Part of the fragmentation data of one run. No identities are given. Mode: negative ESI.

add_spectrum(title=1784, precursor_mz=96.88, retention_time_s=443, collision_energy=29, mz=np.array([52.71, 96.62]), i=np.array([2, 100]))

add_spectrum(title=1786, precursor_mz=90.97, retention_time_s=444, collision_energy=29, mz=np.array([71.88, 90.82]), i=np.array([1, 100]))

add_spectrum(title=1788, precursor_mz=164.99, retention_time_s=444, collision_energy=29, mz=np.array([73.61, 74.88, 100.87, 101.86, 118.04, 118.96, 120.82, 121.93, 132.81, 135.84, 136.82, 146.86, 148.87, 165.13]), i=np.array([19, 18, 22, 73, 13, 14, 94, 14, 29, 20, 100, 30, 82, 37]))

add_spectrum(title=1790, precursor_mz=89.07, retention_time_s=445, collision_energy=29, mz=np.array([60.90, 88.69]), i=np.array([1, 100]))

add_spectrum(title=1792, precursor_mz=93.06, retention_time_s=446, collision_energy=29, mz=np.array([73.89, 92.72]), i=np.array([1, 100]))

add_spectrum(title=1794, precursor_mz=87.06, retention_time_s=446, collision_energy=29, mz=np.array([85.83, 86.84]), i=np.array([10, 100]))

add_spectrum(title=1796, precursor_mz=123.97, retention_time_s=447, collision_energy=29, mz=np.array([61.70, 79.65, 96.75, 103.77, 105.01, 105.93, 123.90]), i=np.array([100, 84, 2, 2, 8, 5, 44]))

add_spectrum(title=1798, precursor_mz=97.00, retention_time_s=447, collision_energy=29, mz=np.array([52.72, 96.67]), i=np.array([4, 100]))

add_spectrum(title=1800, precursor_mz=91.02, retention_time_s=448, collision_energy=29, mz=np.array([58.89, 59.96, 71.95, 90.64]), i=np.array([1, 1, 1, 100]))

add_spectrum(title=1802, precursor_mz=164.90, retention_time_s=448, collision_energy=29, mz=np.array([73.83, 74.70, 92.86, 101.84, 102.83, 120.07, 120.78, 132.90, 135.09, 135.89, 136.81, 147.03, 148.85, 165.01]), i=np.array([19, 16, 23, 78, 24, 16, 91, 30, 15, 40, 100, 39, 73, 52]))

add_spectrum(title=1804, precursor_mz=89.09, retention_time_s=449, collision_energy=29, mz=np.array([58.89, 88.82]), i=np.array([1, 100]))

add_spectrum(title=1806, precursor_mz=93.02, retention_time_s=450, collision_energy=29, mz=np.array([92.63]), i=np.array([100]))

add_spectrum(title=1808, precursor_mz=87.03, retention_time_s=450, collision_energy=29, mz=np.array([85.81, 86.80]), i=np.array([10, 100]))

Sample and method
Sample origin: Nicotiana tabacum
Material: leaf
Method: LC-MS negative ion mode, Thermo LTQ
Strain: White Burley
Data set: M-CMV infected Nicotiana tabacum
Repository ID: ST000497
